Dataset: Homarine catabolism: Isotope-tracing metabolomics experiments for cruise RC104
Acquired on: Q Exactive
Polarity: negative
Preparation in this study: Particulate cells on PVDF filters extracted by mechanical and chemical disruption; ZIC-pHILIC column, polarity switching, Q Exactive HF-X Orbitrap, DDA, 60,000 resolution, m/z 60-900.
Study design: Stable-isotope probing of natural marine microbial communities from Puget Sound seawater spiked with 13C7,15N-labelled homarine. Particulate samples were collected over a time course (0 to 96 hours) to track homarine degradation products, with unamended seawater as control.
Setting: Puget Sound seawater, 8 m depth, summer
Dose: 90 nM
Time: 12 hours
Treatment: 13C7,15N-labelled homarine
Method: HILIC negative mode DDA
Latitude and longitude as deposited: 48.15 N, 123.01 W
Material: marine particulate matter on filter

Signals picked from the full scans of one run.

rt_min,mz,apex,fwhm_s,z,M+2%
1.28,136.8620,1.5e4,16,-,-
1.31,121.0507,9.8e4,5,-,-
1.31,297.1528,2.0e4,32,-,-
1.31,424.9699,1.8e4,22,-,-
1.31,113.0344,1.8e4,15,-,-
1.33,148.0506,5.0e4,7,-,-
1.33,131.0352,4.9e4,8,-,-
1.33,99.0187,4.6e4,55,-,-
1.33,122.0347,4.6e4,8,-,-
1.33,95.0238,4.4e4,8,-,-
1.33,138.0662,4.3e4,9,-,-
1.33,318.9795,4.0e4,15,-,-
1.33,171.0668,3.3e4,9,-,-
1.33,111.0187,2.9e4,8,-,-
1.33,108.0190,2.8e4,7,-,-
1.33,443.0882,2.0e4,21,-,-
1.33,162.0776,1.9e4,15,-,-
1.33,415.0571,1.7e4,21,-,-
1.33,160.0619,1.6e4,19,-,-
1.35,212.0176,3.8e4,68,-,-
1.35,96.9870,1.7e4,66,-,-
1.35,440.8601,1.5e4,59,-,-
1.37,426.9676,8.8e4,25,-,-
1.37,365.0601,7.4e4,18,-,-
1.37,315.0636,7.2e4,15,-,-
1.37,362.9695,6.5e4,18,-,-
1.37,312.9727,2.1e4,11,-,-
1.37,114.9350,1.5e4,24,-,-
1.37,417.0223,1.4e4,12,-,-
1.39,105.9347,6.8e4,97,-,-
1.39,287.0323,5.5e4,10,-,-
1.39,125.8991,3.7e4,87,-,-
1.39,265.1477,3.7e4,17,-,-
1.39,61.0165,3.5e4,6,-,-
1.39,445.2109,3.4e4,15,-,-
1.39,268.9828,2.5e4,9,-,-
1.39,379.0758,2.5e4,15,-,-
1.39,343.2275,2.3e4,16,-,-
1.39,279.1271,1.6e4,7,-,-
1.39,503.2529,1.6e4,27,-,-
1.41,253.2170,1.4e4,20,-,-
1.41,61.0020,1.3e4,39,-,-
1.46,237.0352,9.7e4,11,-,-
1.46,387.1692,5.7e4,17,1,-
1.46,249.1858,4.1e4,20,-,-
1.46,273.1859,3.9e4,20,-,-
1.46,323.2226,3.4e4,19,-,-
1.46,315.1965,2.7e4,25,-,-
1.46,275.2016,2.2e4,12,-,-
1.46,251.0509,1.9e4,10,-,-
1.46,294.1791,1.7e4,29,-,-
1.46,241.1441,1.4e4,7,-,-
1.49,359.2227,5.5e4,21,-,-
1.49,136.0505,5.4e4,10,-,-
1.49,157.0511,5.2e4,10,-,-
1.49,163.0616,4.9e4,10,-,-
1.49,293.2122,4.7e4,21,-,-
1.49,122.0348,4.5e4,9,-,-
1.49,96.0554,4.5e4,7,-,-
1.49,249.1493,3.4e4,18,-,-
1.49,186.0777,3.3e4,9,-,-
1.49,162.0663,2.7e4,7,-,-
1.49,108.0191,2.7e4,10,-,-
1.49,287.1652,2.1e4,28,-,-
1.49,331.0584,2.1e4,18,-,-
1.49,124.0004,1.9e4,59,-,-
1.49,172.0619,1.6e4,19,-,-
1.49,127.8962,1.5e4,49,-,-
1.49,329.1394,1.3e4,21,-,-
1.51,227.2011,9.0e4,24,-,-
1.51,88.0391,4.7e4,91,-,-
1.51,133.0508,4.7e4,9,-,-
1.51,429.0726,3.8e4,22,-,-
1.51,353.0097,1.9e4,10,-,-
1.51,335.2227,1.4e4,38,-,-
1.53,225.1854,3.3e4,19,-,-
1.53,61.0361,3.1e4,8,-,-
1.53,197.1540,2.8e4,15,-,-
1.53,361.1655,1.9e4,21,-,-
1.53,337.2382,1.9e4,18,-,-
1.53,61.0255,1.6e4,11,-,-
1.53,343.1549,1.5e4,30,-,-
1.53,171.0090,1.5e4,16,-,-
1.53,132.0192,1.3e4,44,-,-
1.53,94.0286,1.3e4,11,-,-
1.56,331.1914,9.0e4,22,1,-
1.56,329.1274,4.5e4,16,-,-
1.56,401.0875,3.8e4,15,1,-
1.56,107.9329,3.6e4,49,-,-
1.56,261.1495,3.4e4,24,1,-
1.56,303.1600,2.4e4,25,-,-
1.56,319.1548,1.7e4,24,-,-
1.56,207.0659,1.7e4,19,-,-
1.56,317.0427,1.6e4,21,-,-
1.56,119.0102,1.5e4,8,-,-
1.56,251.2014,1.5e4,22,-,-
1.58,307.1914,8.8e4,22,1,-
1.58,265.1808,6.5e4,19,1,-
1.58,162.9814,4.7e4,11,-,-
1.58,185.1540,2.9e4,15,-,-
1.58,247.1336,2.6e4,22,-,-
1.58,345.1706,2.3e4,36,-,-
1.58,203.0131,2.0e4,11,-,-
1.58,213.1852,1.9e4,20,-,-
1.58,391.2124,1.6e4,24,-,-
1.58,305.1394,1.5e4,35,-,-
1.60,305.1757,9.3e4,22,1,-
1.60,221.1540,7.0e4,120,-,-
1.60,285.2069,2.3e4,30,-,-
1.60,245.1544,2.2e4,19,-,-
1.60,288.9974,1.9e4,8,-,-
1.60,241.1806,1.9e4,12,-,-
1.60,235.1336,1.8e4,27,-,-
1.60,193.1226,1.8e4,18,-,-
1.62,349.2019,1.1e5,23,-,-
1.62,347.1862,6.2e4,26,-,-
1.62,309.2071,4.3e4,21,1,-
1.62,283.1914,4.1e4,19,-,-
1.62,206.0778,3.3e4,15,-,-
1.62,225.1125,3.3e4,11,-,-
1.62,329.1757,2.7e4,30,-,-
1.62,315.1602,1.7e4,22,-,-
1.62,200.1731,1.7e4,22,-,-
1.62,243.1963,1.6e4,21,-,-
1.62,61.0258,1.6e4,34,-,-
1.62,134.8650,1.4e4,44,-,-
1.64,173.1175,5.1e4,14,-,-
1.64,281.1757,3.3e4,23,-,-
1.64,194.0430,2.7e4,18,-,-
1.64,313.1807,2.2e4,27,-,-
1.64,212.0255,1.8e4,30,-,-
1.64,377.2330,1.7e4,25,-,-
1.64,327.1602,1.6e4,16,-,-
1.64,188.0921,1.5e4,42,-,-
1.64,156.9955,1.3e4,38,-,-
1.64,237.1492,1.3e4,7,-,-
1.66,279.1600,8.4e4,19,1,-
1.66,311.1864,2.0e4,21,-,-
1.66,129.0146,1.9e4,27,-,-
1.66,221.1178,1.7e4,25,-,-
1.66,263.1286,1.5e4,34,-,-
1.66,291.1237,1.5e4,16,-,-
1.66,187.1332,1.4e4,30,-,-
1.66,389.1967,1.4e4,15,-,-
1.66,61.0204,1.4e4,23,-,-
1.69,177.0913,3.7e4,17,-,-
1.69,363.1813,3.2e4,33,1,-
1.69,241.0716,1.6e4,12,-,-
1.69,317.1392,1.4e4,20,-,-
1.69,333.1706,1.3e4,27,-,-
1.69,417.1765,1.3e4,12,-,-
1.69,335.1863,1.3e4,29,-,-
1.69,167.1068,1.3e4,20,-,-
1.71,165.0912,7.4e4,18,-,-
1.71,277.1444,4.1e4,33,-,-
1.71,321.1706,3.2e4,27,-,-
1.71,375.2174,3.2e4,21,-,-
1.71,279.1235,2.8e4,19,-,-
1.71,313.1444,2.5e4,20,-,-
1.71,199.0970,2.5e4,31,-,-
1.71,121.0283,2.5e4,32,-,-
1.71,293.1393,1.9e4,35,-,-
1.71,236.1245,1.8e4,9,-,-
1.71,379.1760,1.8e4,43,-,-
1.71,212.2369,1.5e4,23,-,-
1.71,193.0862,1.3e4,11,-,-
1.73,207.1021,5.3e4,14,-,-
1.73,173.0047,3.8e4,29,-,-
1.73,147.0835,3.5e4,9,-,-
1.73,265.1444,1.9e4,31,-,-
1.73,331.1549,1.8e4,31,-,-
1.73,173.0824,1.7e4,7,-,-
1.73,212.1240,1.6e4,32,-,-
1.73,89.0415,1.5e4,16,-,-
1.73,74.0235,1.5e4,29,-,-
1.73,61.0025,1.3e4,30,-,-
1.76,173.0222,5.0e4,8,-,-
1.76,153.0911,3.8e4,22,-,-
1.76,271.0857,3.6e4,12,-,-
1.76,350.2052,2.7e4,23,-,-
1.76,337.1655,1.7e4,11,-,-
1.76,459.1866,1.7e4,18,-,-
1.76,405.1762,1.5e4,17,-,-
1.78,179.0342,4.7e4,12,-,-
1.78,145.0509,4.6e4,14,-,-
1.78,131.0351,2.8e4,9,-,-
1.78,265.1079,1.6e4,19,-,-
1.78,253.1442,1.6e4,47,-,-
1.81,351.2176,8.3e4,22,1,-
1.81,212.8728,4.8e4,27,-,-
1.81,211.2805,4.7e4,23,-,-
1.81,159.1018,1.7e4,25,-,-
1.81,151.0754,1.7e4,19,-,-
1.81,221.0815,1.7e4,39,-,-
1.81,207.0293,1.7e4,27,-,-
1.83,61.1147,7.9e4,15,-,-
1.83,185.1176,2.0e4,42,-,-
1.83,307.1548,1.7e4,27,-,-
1.83,163.0755,1.6e4,34,-,-
1.83,283.1549,1.5e4,25,-,-
